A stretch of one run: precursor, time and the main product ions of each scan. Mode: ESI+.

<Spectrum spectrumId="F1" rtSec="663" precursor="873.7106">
<data>
<Peak x="158.964" h="19"/>
<Peak x="226.950" h="34"/>
<Peak x="323.213" h="29"/>
<Peak x="351.241" h="6"/>
<Peak x="357.159" h="5"/>
<Peak x="362.929" h="7"/>
<Peak x="551.512" h="5"/>
<Peak x="588.481" h="8"/>
<Peak x="603.456" h="7"/>
<Peak x="613.479" h="9"/>
<Peak x="614.489" h="6"/>
<Peak x="615.464" h="6"/>
<Peak x="616.496" h="6"/>
<Peak x="617.444" h="18"/>
<Peak x="617.476" h="18"/>
<Peak x="739.594" h="7"/>
<Peak x="869.713" h="14"/>
<Peak x="869.738" h="15"/>
<Peak x="870.717" h="21"/>
<Peak x="871.637" h="14"/>
<Peak x="871.715" h="23"/>
<Peak x="873.713" h="100"/>
</data>
</Spectrum>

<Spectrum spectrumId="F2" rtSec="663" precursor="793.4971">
<data>
<Peak x="109.103" h="5"/>
<Peak x="158.961" h="5"/>
<Peak x="175.150" h="6"/>
<Peak x="184.067" h="6"/>
<Peak x="226.955" h="5"/>
<Peak x="275.157" h="5"/>
<Peak x="275.190" h="8"/>
<Peak x="339.154" h="20"/>
<Peak x="357.054" h="6"/>
<Peak x="357.163" h="100"/>
<Peak x="358.163" h="26"/>
<Peak x="369.354" h="6"/>
<Peak x="531.451" h="6"/>
<Peak x="541.434" h="5"/>
<Peak x="725.357" h="7"/>
<Peak x="725.506" h="53"/>
<Peak x="726.399" h="5"/>
<Peak x="726.517" h="36"/>
<Peak x="727.462" h="5"/>
<Peak x="727.524" h="10"/>
<Peak x="790.547" h="5"/>
<Peak x="791.614" h="6"/>
</data>
</Spectrum>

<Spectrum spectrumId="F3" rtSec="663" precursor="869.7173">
<data>
<Peak x="158.950" h="18"/>
<Peak x="226.945" h="23"/>
<Peak x="293.201" h="18"/>
<Peak x="313.277" h="8"/>
<Peak x="321.231" h="19"/>
<Peak x="322.259" h="8"/>
<Peak x="323.184" h="8"/>
<Peak x="323.220" h="25"/>
<Peak x="351.250" h="9"/>
<Peak x="571.473" h="11"/>
<Peak x="577.466" h="8"/>
<Peak x="587.468" h="12"/>
<Peak x="605.407" h="8"/>
<Peak x="613.489" h="25"/>
<Peak x="615.483" h="12"/>
<Peak x="615.517" h="14"/>
<Peak x="616.515" h="14"/>
<Peak x="617.469" h="21"/>
<Peak x="799.481" h="12"/>
<Peak x="867.657" h="10"/>
<Peak x="867.708" h="13"/>
<Peak x="869.714" h="100"/>
</data>
</Spectrum>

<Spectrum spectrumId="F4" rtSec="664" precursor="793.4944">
<data>
<Peak x="147.112" h="7"/>
<Peak x="158.970" h="16"/>
<Peak x="161.128" h="6"/>
<Peak x="169.048" h="9"/>
<Peak x="184.077" h="6"/>
<Peak x="275.198" h="10"/>
<Peak x="289.221" h="9"/>
<Peak x="303.231" h="9"/>
<Peak x="339.152" h="17"/>
<Peak x="340.149" h="6"/>
<Peak x="357.163" h="100"/>
<Peak x="358.153" h="17"/>
<Peak x="369.353" h="5"/>
<Peak x="656.565" h="6"/>
<Peak x="725.359" h="7"/>
<Peak x="725.427" h="16"/>
<Peak x="725.510" h="58"/>
<Peak x="726.428" h="7"/>
<Peak x="726.514" h="28"/>
<Peak x="727.544" h="6"/>
<Peak x="790.620" h="8"/>
<Peak x="791.668" h="6"/>
</data>
</Spectrum>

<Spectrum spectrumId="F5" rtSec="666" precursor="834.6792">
<data>
<Peak x="158.964" h="12"/>
<Peak x="184.070" h="5"/>
<Peak x="226.952" h="30"/>
<Peak x="236.166" h="5"/>
<Peak x="267.120" h="4"/>
<Peak x="270.979" h="6"/>
<Peak x="294.937" h="5"/>
<Peak x="301.197" h="7"/>
<Peak x="362.934" h="9"/>
<Peak x="369.343" h="4"/>
<Peak x="430.912" h="7"/>
<Peak x="519.469" h="4"/>
<Peak x="572.447" h="4"/>
<Peak x="583.409" h="4"/>
<Peak x="649.499" h="4"/>
<Peak x="762.575" h="5"/>
<Peak x="830.675" h="7"/>
<Peak x="831.659" h="12"/>
<Peak x="832.589" h="6"/>
<Peak x="832.653" h="7"/>
<Peak x="832.725" h="4"/>
<Peak x="834.676" h="100"/>
</data>
</Spectrum>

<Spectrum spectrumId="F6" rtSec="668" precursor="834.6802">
<data>
<Peak x="146.980" h="6"/>
<Peak x="158.965" h="15"/>
<Peak x="226.951" h="52"/>
<Peak x="233.154" h="6"/>
<Peak x="250.249" h="7"/>
<Peak x="264.263" h="9"/>
<Peak x="281.138" h="8"/>
<Peak x="282.154" h="6"/>
<Peak x="294.914" h="6"/>
<Peak x="319.186" h="5"/>
<Peak x="362.893" h="7"/>
<Peak x="362.924" h="20"/>
<Peak x="430.914" h="18"/>
<Peak x="465.223" h="5"/>
<Peak x="566.889" h="5"/>
<Peak x="697.542" h="6"/>
<Peak x="831.631" h="12"/>
<Peak x="831.692" h="9"/>
<Peak x="832.554" h="6"/>
<Peak x="832.654" h="19"/>
<Peak x="832.704" h="12"/>
<Peak x="834.675" h="100"/>
</data>
</Spectrum>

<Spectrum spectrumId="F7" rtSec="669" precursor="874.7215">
<data>
<Peak x="158.964" h="34"/>
<Peak x="200.950" h="10"/>
<Peak x="226.952" h="72"/>
<Peak x="239.230" h="9"/>
<Peak x="321.212" h="9"/>
<Peak x="322.234" h="9"/>
<Peak x="323.189" h="17"/>
<Peak x="323.218" h="67"/>
<Peak x="324.221" h="22"/>
<Peak x="351.243" h="18"/>
<Peak x="362.918" h="17"/>
<Peak x="617.481" h="63"/>
<Peak x="618.471" h="24"/>
<Peak x="671.581" h="11"/>
<Peak x="808.379" h="10"/>
<Peak x="870.698" h="21"/>
<Peak x="871.694" h="31"/>
<Peak x="871.730" h="46"/>
<Peak x="872.641" h="18"/>
<Peak x="872.701" h="22"/>
<Peak x="872.744" h="21"/>
<Peak x="874.713" h="100"/>
</data>
</Spectrum>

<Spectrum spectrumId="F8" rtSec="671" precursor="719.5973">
<data>
<Peak x="226.949" h="7"/>
<Peak x="244.981" h="3"/>
<Peak x="351.149" h="3"/>
<Peak x="351.248" h="100"/>
<Peak x="352.253" h="17"/>
<Peak x="353.218" h="3"/>
<Peak x="353.254" h="4"/>
<Peak x="717.557" h="4"/>
<Peak x="719.595" h="55"/>
</data>
</Spectrum>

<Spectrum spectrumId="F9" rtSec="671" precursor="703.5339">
<data>
<Peak x="158.966" h="20"/>
<Peak x="226.951" h="94"/>
<Peak x="227.952" h="4"/>
<Peak x="294.940" h="5"/>
<Peak x="333.162" h="8"/>
<Peak x="335.114" h="6"/>
<Peak x="335.182" h="100"/>
<Peak x="336.185" h="15"/>
<Peak x="337.194" h="8"/>
<Peak x="337.217" h="6"/>
<Peak x="362.917" h="7"/>
<Peak x="417.306" h="4"/>
<Peak x="437.352" h="4"/>
<Peak x="445.322" h="6"/>
<Peak x="701.462" h="3"/>
<Peak x="701.532" h="5"/>
<Peak x="701.582" h="5"/>
</data>
</Spectrum>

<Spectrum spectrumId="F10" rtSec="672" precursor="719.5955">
<data>
<Peak x="226.945" h="5"/>
<Peak x="351.249" h="100"/>
<Peak x="352.253" h="17"/>
<Peak x="353.252" h="7"/>
<Peak x="717.556" h="4"/>
<Peak x="719.595" h="59"/>
</data>
</Spectrum>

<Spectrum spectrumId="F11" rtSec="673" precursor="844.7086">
<data>
<Peak x="99.116" h="18"/>
<Peak x="113.138" h="16"/>
<Peak x="158.962" h="18"/>
<Peak x="200.944" h="16"/>
<Peak x="226.950" h="25"/>
<Peak x="292.202" h="16"/>
<Peak x="293.197" h="53"/>
<Peak x="294.202" h="20"/>
<Peak x="319.175" h="17"/>
<Peak x="321.239" h="20"/>
<Peak x="573.490" h="16"/>
<Peak x="585.402" h="17"/>
<Peak x="585.458" h="23"/>
<Peak x="586.443" h="20"/>
<Peak x="587.402" h="19"/>
<Peak x="587.466" h="58"/>
<Peak x="588.479" h="51"/>
<Peak x="615.481" h="25"/>
<Peak x="773.609" h="18"/>
<Peak x="841.685" h="100"/>
<Peak x="842.623" h="31"/>
<Peak x="842.682" h="68"/>
</data>
</Spectrum>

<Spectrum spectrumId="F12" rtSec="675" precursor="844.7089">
<data>
<Peak x="113.025" h="11"/>
<Peak x="147.121" h="14"/>
<Peak x="200.951" h="14"/>
<Peak x="226.949" h="31"/>
<Peak x="291.191" h="10"/>
<Peak x="293.143" h="10"/>
<Peak x="293.200" h="11"/>
<Peak x="315.229" h="16"/>
<Peak x="320.185" h="14"/>
<Peak x="477.320" h="16"/>
<Peak x="585.449" h="12"/>
<Peak x="587.450" h="22"/>
<Peak x="588.471" h="18"/>
<Peak x="614.473" h="13"/>
<Peak x="615.492" h="19"/>
<Peak x="705.557" h="12"/>
<Peak x="773.613" h="16"/>
<Peak x="774.596" h="12"/>
<Peak x="841.685" h="53"/>
<Peak x="842.607" h="11"/>
<Peak x="842.676" h="22"/>
<Peak x="844.704" h="100"/>
</data>
</Spectrum>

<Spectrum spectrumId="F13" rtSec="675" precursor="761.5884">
<data>
<Peak x="147.002" h="5"/>
<Peak x="151.109" h="5"/>
<Peak x="183.055" h="7"/>
<Peak x="184.072" h="100"/>
<Peak x="185.071" h="7"/>
<Peak x="216.915" h="6"/>
<Peak x="226.956" h="25"/>
<Peak x="270.982" h="12"/>
<Peak x="281.987" h="5"/>
<Peak x="355.171" h="5"/>
<Peak x="363.209" h="9"/>
<Peak x="391.200" h="8"/>
<Peak x="391.244" h="11"/>
<Peak x="392.243" h="9"/>
<Peak x="393.246" h="7"/>
<Peak x="424.889" h="6"/>
<Peak x="758.546" h="5"/>
<Peak x="758.648" h="6"/>
<Peak x="759.484" h="7"/>
<Peak x="759.557" h="22"/>
<Peak x="759.652" h="6"/>
<Peak x="761.578" h="47"/>
</data>
</Spectrum>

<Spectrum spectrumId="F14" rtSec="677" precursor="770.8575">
<data>
<Peak x="158.965" h="12"/>
<Peak x="184.061" h="4"/>
<Peak x="190.918" h="4"/>
<Peak x="226.953" h="100"/>
<Peak x="227.952" h="4"/>
<Peak x="294.938" h="8"/>
<Peak x="362.928" h="20"/>
<Peak x="405.266" h="6"/>
<Peak x="430.915" h="9"/>
<Peak x="491.310" h="3"/>
<Peak x="633.537" h="4"/>
<Peak x="703.568" h="4"/>
<Peak x="768.578" h="5"/>
</data>
</Spectrum>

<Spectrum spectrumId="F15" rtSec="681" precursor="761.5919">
<data>
<Peak x="123.118" h="14"/>
<Peak x="139.079" h="7"/>
<Peak x="149.018" h="8"/>
<Peak x="158.965" h="7"/>
<Peak x="184.075" h="100"/>
<Peak x="185.079" h="8"/>
<Peak x="200.949" h="9"/>
<Peak x="211.095" h="38"/>
<Peak x="216.927" h="14"/>
<Peak x="218.919" h="7"/>
<Peak x="226.949" h="49"/>
<Peak x="239.237" h="7"/>
<Peak x="286.985" h="9"/>
<Peak x="363.213" h="17"/>
<Peak x="390.236" h="9"/>
<Peak x="391.202" h="11"/>
<Peak x="391.249" h="13"/>
<Peak x="393.259" h="8"/>
<Peak x="483.350" h="7"/>
<Peak x="505.347" h="32"/>
<Peak x="759.542" h="20"/>
<Peak x="759.608" h="21"/>
</data>
</Spectrum>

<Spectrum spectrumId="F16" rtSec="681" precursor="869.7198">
<data>
<Peak x="158.965" h="55"/>
<Peak x="164.980" h="12"/>
<Peak x="226.911" h="14"/>
<Peak x="226.954" h="100"/>
<Peak x="227.963" h="15"/>
<Peak x="293.213" h="26"/>
<Peak x="294.939" h="18"/>
<Peak x="321.237" h="41"/>
<Peak x="323.219" h="26"/>
<Peak x="362.925" h="15"/>
<Peak x="430.921" h="18"/>
<Peak x="460.861" h="15"/>
<Peak x="549.482" h="26"/>
<Peak x="585.462" h="12"/>
<Peak x="587.468" h="43"/>
<Peak x="613.474" h="29"/>
<Peak x="614.492" h="17"/>
<Peak x="615.485" h="24"/>
<Peak x="616.489" h="16"/>
<Peak x="617.475" h="30"/>
<Peak x="867.600" h="17"/>
<Peak x="867.683" h="43"/>
</data>
</Spectrum>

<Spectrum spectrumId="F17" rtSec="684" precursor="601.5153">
<data>
<Peak x="158.962" h="29"/>
<Peak x="169.128" h="5"/>
<Peak x="205.043" h="5"/>
<Peak x="226.953" h="31"/>
<Peak x="258.954" h="6"/>
<Peak x="307.253" h="10"/>
<Peak x="317.244" h="100"/>
<Peak x="318.243" h="29"/>
<Peak x="345.275" h="18"/>
<Peak x="601.508" h="10"/>
</data>
</Spectrum>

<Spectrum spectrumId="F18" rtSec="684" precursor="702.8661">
<data>
<Peak x="158.963" h="19"/>
<Peak x="226.954" h="100"/>
<Peak x="294.935" h="4"/>
<Peak x="319.191" h="3"/>
<Peak x="335.186" h="8"/>
<Peak x="362.926" h="10"/>
<Peak x="430.906" h="4"/>
</data>
</Spectrum>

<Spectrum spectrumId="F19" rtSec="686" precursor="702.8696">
<data>
<Peak x="158.965" h="21"/>
<Peak x="226.866" h="3"/>
<Peak x="226.903" h="4"/>
<Peak x="226.951" h="100"/>
<Peak x="227.944" h="4"/>
<Peak x="294.936" h="6"/>
<Peak x="319.193" h="4"/>
<Peak x="333.167" h="3"/>
<Peak x="335.178" h="11"/>
<Peak x="336.175" h="3"/>
<Peak x="337.232" h="4"/>
<Peak x="362.933" h="6"/>
<Peak x="430.910" h="4"/>
<Peak x="633.544" h="3"/>
</data>
</Spectrum>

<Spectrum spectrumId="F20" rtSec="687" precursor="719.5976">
<data>
<Peak x="158.958" h="5"/>
<Peak x="161.023" h="5"/>
<Peak x="226.950" h="22"/>
<Peak x="253.146" h="5"/>
<Peak x="268.949" h="5"/>
<Peak x="312.037" h="9"/>
<Peak x="312.987" h="6"/>
<Peak x="319.216" h="7"/>
<Peak x="336.171" h="7"/>
<Peak x="349.116" h="7"/>
<Peak x="349.196" h="98"/>
<Peak x="350.193" h="26"/>
<Peak x="351.247" h="100"/>
<Peak x="352.251" h="31"/>
<Peak x="353.178" h="6"/>
<Peak x="364.204" h="7"/>
<Peak x="421.329" h="7"/>
<Peak x="448.950" h="5"/>
<Peak x="449.350" h="8"/>
<Peak x="716.498" h="9"/>
<Peak x="717.548" h="59"/>
<Peak x="719.587" h="94"/>
</data>
</Spectrum>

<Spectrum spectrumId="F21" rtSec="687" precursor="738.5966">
<data>
<Peak x="158.962" h="5"/>
<Peak x="226.952" h="23"/>
<Peak x="231.189" h="4"/>
<Peak x="265.962" h="5"/>
<Peak x="317.243" h="7"/>
<Peak x="333.018" h="4"/>
<Peak x="335.218" h="4"/>
<Peak x="371.252" h="4"/>
<Peak x="430.924" h="4"/>
<Peak x="459.356" h="8"/>
<Peak x="477.346" h="4"/>
<Peak x="603.533" h="4"/>
<Peak x="670.414" h="4"/>
<Peak x="670.606" h="100"/>
<Peak x="671.577" h="19"/>
<Peak x="671.622" h="36"/>
<Peak x="672.520" h="5"/>
<Peak x="672.604" h="7"/>
</data>
</Spectrum>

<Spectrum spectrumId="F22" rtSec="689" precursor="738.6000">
<data>
<Peak x="135.006" h="5"/>
<Peak x="158.966" h="6"/>
<Peak x="162.055" h="5"/>
<Peak x="175.152" h="5"/>
<Peak x="184.079" h="7"/>
<Peak x="226.950" h="22"/>
<Peak x="237.115" h="5"/>
<Peak x="317.245" h="7"/>
<Peak x="351.232" h="5"/>
<Peak x="447.304" h="10"/>
<Peak x="459.346" h="9"/>
<Peak x="601.518" h="9"/>
<Peak x="669.836" h="6"/>
<Peak x="670.464" h="6"/>
<Peak x="670.614" h="100"/>
<Peak x="671.460" h="7"/>
<Peak x="671.507" h="6"/>
<Peak x="671.607" h="77"/>
<Peak x="672.611" h="11"/>
<Peak x="735.488" h="5"/>
<Peak x="736.590" h="7"/>
<Peak x="738.594" h="6"/>
</data>
</Spectrum>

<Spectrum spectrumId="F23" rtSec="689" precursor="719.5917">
<data>
<Peak x="158.961" h="8"/>
<Peak x="174.952" h="5"/>
<Peak x="176.075" h="9"/>
<Peak x="226.952" h="28"/>
<Peak x="243.220" h="5"/>
<Peak x="243.920" h="6"/>
<Peak x="311.007" h="5"/>
<Peak x="312.056" h="7"/>
<Peak x="349.040" h="5"/>
<Peak x="349.127" h="7"/>
<Peak x="349.198" h="78"/>
<Peak x="350.143" h="6"/>
<Peak x="350.194" h="36"/>
<Peak x="351.125" h="6"/>
<Peak x="351.209" h="27"/>
<Peak x="351.251" h="100"/>
<Peak x="352.255" h="20"/>
<Peak x="353.191" h="6"/>
<Peak x="716.625" h="6"/>
<Peak x="717.447" h="8"/>
<Peak x="717.549" h="48"/>
<Peak x="719.584" h="50"/>
</data>
</Spectrum>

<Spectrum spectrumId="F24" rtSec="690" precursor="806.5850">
<data>
<Peak x="121.103" h="7"/>
<Peak x="158.964" h="12"/>
<Peak x="183.055" h="6"/>
<Peak x="200.948" h="5"/>
<Peak x="226.956" h="12"/>
<Peak x="362.936" h="8"/>
<Peak x="370.351" h="8"/>
<Peak x="437.269" h="6"/>
<Peak x="603.546" h="5"/>
<Peak x="626.499" h="5"/>
<Peak x="669.986" h="5"/>
<Peak x="670.613" h="100"/>
<Peak x="671.511" h="10"/>
<Peak x="671.612" h="43"/>
<Peak x="672.601" h="12"/>
<Peak x="693.306" h="5"/>
<Peak x="735.598" h="5"/>
<Peak x="802.628" h="6"/>
<Peak x="803.600" h="9"/>
<Peak x="804.595" h="5"/>
<Peak x="804.637" h="9"/>
</data>
</Spectrum>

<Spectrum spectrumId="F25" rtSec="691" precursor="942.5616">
<data>
<Peak x="158.964" h="30"/>
<Peak x="200.957" h="5"/>
<Peak x="226.953" h="100"/>
<Peak x="294.934" h="14"/>
<Peak x="362.927" h="7"/>
<Peak x="368.214" h="5"/>
<Peak x="613.468" h="6"/>
<Peak x="625.490" h="5"/>
<Peak x="645.532" h="6"/>
<Peak x="647.492" h="5"/>
<Peak x="657.531" h="6"/>
<Peak x="670.607" h="27"/>
<Peak x="671.616" h="6"/>
<Peak x="676.481" h="5"/>
<Peak x="870.717" h="12"/>
<Peak x="871.720" h="8"/>
<Peak x="872.715" h="5"/>
<Peak x="875.653" h="6"/>
<Peak x="878.634" h="5"/>
<Peak x="938.740" h="5"/>
<Peak x="939.775" h="13"/>
<Peak x="940.779" h="7"/>
</data>
</Spectrum>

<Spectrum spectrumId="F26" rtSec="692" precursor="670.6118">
<data>
<Peak x="135.120" h="3"/>
<Peak x="147.102" h="3"/>
<Peak x="158.967" h="5"/>
<Peak x="226.956" h="16"/>
<Peak x="305.214" h="4"/>
<Peak x="317.240" h="4"/>
<Peak x="345.254" h="4"/>
<Peak x="385.304" h="5"/>
<Peak x="387.309" h="3"/>
<Peak x="667.576" h="4"/>
<Peak x="670.617" h="100"/>
</data>
</Spectrum>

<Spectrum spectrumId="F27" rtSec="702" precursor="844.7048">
<data>
<Peak x="134.996" h="4"/>
<Peak x="158.971" h="5"/>
<Peak x="197.076" h="6"/>
<Peak x="226.951" h="11"/>
<Peak x="291.187" h="5"/>
<Peak x="366.922" h="4"/>
<Peak x="561.457" h="4"/>
<Peak x="575.182" h="5"/>
<Peak x="587.466" h="100"/>
<Peak x="588.325" h="6"/>
<Peak x="588.469" h="38"/>
<Peak x="589.416" h="8"/>
<Peak x="589.459" h="8"/>
<Peak x="615.415" h="13"/>
<Peak x="615.461" h="12"/>
<Peak x="615.503" h="17"/>
<Peak x="616.472" h="7"/>
<Peak x="775.605" h="9"/>
<Peak x="841.679" h="9"/>
<Peak x="842.616" h="4"/>
<Peak x="842.665" h="14"/>
<Peak x="844.704" h="23"/>
</data>
</Spectrum>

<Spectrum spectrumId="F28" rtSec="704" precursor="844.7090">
<data>
<Peak x="226.952" h="13"/>
<Peak x="275.198" h="7"/>
<Peak x="291.170" h="7"/>
<Peak x="293.209" h="8"/>
<Peak x="437.186" h="6"/>
<Peak x="559.426" h="12"/>
<Peak x="587.365" h="20"/>
<Peak x="587.464" h="100"/>
<Peak x="588.398" h="7"/>
<Peak x="588.473" h="45"/>
<Peak x="589.409" h="7"/>
<Peak x="589.463" h="16"/>
<Peak x="615.488" h="25"/>
<Peak x="616.501" h="20"/>
<Peak x="617.507" h="9"/>
<Peak x="709.566" h="7"/>
<Peak x="775.629" h="7"/>
<Peak x="776.556" h="7"/>
<Peak x="786.627" h="7"/>
<Peak x="841.690" h="17"/>
<Peak x="842.631" h="9"/>
<Peak x="844.699" h="42"/>
</data>
</Spectrum>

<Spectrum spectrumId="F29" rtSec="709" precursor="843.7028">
<data>
<Peak x="158.955" h="5"/>
<Peak x="226.952" h="17"/>
<Peak x="227.937" h="4"/>
<Peak x="294.931" h="7"/>
<Peak x="336.931" h="5"/>
<Peak x="341.214" h="8"/>
<Peak x="362.920" h="6"/>
<Peak x="406.267" h="4"/>
<Peak x="559.423" h="4"/>
<Peak x="587.324" h="6"/>
<Peak x="587.462" h="100"/>
<Peak x="588.465" h="29"/>
<Peak x="589.408" h="5"/>
<Peak x="589.485" h="12"/>
<Peak x="615.503" h="19"/>
<Peak x="616.495" h="10"/>
<Peak x="706.566" h="6"/>
<Peak x="709.564" h="6"/>
<Peak x="710.557" h="5"/>
<Peak x="841.648" h="5"/>
<Peak x="841.687" h="6"/>
<Peak x="843.705" h="39"/>
</data>
</Spectrum>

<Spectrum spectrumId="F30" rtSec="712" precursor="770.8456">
<data>
<Peak x="158.965" h="20"/>
<Peak x="226.895" h="3"/>
<Peak x="226.952" h="100"/>
<Peak x="227.951" h="6"/>
<Peak x="294.940" h="12"/>
<Peak x="362.920" h="12"/>
<Peak x="405.247" h="4"/>
<Peak x="430.913" h="7"/>
</data>
</Spectrum>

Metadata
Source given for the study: animalia
Acquired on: maXis
Preparation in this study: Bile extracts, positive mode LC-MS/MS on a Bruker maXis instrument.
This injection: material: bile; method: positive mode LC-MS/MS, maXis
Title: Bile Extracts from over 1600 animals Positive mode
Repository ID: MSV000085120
